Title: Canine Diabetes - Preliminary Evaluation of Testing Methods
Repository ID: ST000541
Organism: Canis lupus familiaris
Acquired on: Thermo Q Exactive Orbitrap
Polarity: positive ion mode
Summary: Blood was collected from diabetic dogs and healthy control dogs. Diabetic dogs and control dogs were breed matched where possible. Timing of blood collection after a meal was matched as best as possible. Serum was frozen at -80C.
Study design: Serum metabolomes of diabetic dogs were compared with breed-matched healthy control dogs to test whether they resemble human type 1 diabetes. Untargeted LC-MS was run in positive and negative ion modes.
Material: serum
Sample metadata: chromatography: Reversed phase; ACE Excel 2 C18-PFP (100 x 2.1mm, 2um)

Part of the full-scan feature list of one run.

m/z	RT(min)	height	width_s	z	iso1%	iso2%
127.0362	2.09	8.1e5	3	-	-	-
149.0182	2.09	3.1e5	3	-	-	-
101.5229	2.09	2.4e5	3	-	-	-
293.0536	2.09	1.8e5	2	-	-	-
280.0897	2.09	6.1e5	4	1	12	-
537.1908	2.09	2.5e5	3	1	24	-
124.0505	2.09	6.5e5	4	1	5	-
485.1983	2.12	4.4e5	3	1	26	-
134.0267	2.13	2.5e5	3	-	-	-
182.0300	2.14	3.6e5	3	-	-	-
455.1877	2.15	1.1e6	2	1	20	4
132.1426	2.15	3.7e5	1	-	-	-
477.1696	2.16	5.0e5	2	1	19	-
98.0599	2.16	2.2e5	5	-	-	-
79.5195	2.16	1.9e5	40	-	-	-
138.0523	2.16	7.0e5	3	-	-	-
142.0857	2.16	3.6e5	3	-	-	-
203.1384	2.17	4.9e5	4	-	-	-
171.1487	2.17	1.6e5	80	-	-	-
81.5206	2.17	7.6e5	5	-	-	-
90.0549	2.18	5.2e5	5	-	-	-
110.0087	2.18	2.0e5	14	-	-	-
190.1178	2.18	1.9e5	3	-	-	-
159.0278	2.18	1.6e5	3	-	-	-
154.0469	2.18	7.8e5	4	-	-	-
169.0335	2.18	3.3e5	2	-	-	-
232.0265	2.18	2.2e5	4	-	-	-
216.0537	2.19	5.5e5	3	-	-	-
127.0388	2.19	2.6e5	9	-	-	-
263.1957	2.19	2.3e5	3	-	-	-
176.0656	2.19	3.3e5	3	-	-	-
79.5195	2.20	1.5e5	2	-	-	-
152.0315	2.21	3.5e5	4	-	-	-
242.0813	2.22	7.4e5	4	1	11	-
83.0603	2.22	9.2e5	10	1	7	-
88.0392	2.22	2.1e5	8	-	-	-
146.0809	2.23	5.0e5	4	-	-	-
221.0915	2.23	6.3e5	3	-	-	-
132.1438	2.23	4.7e5	1	-	-	-
202.9857	2.25	1.7e5	3	-	-	-
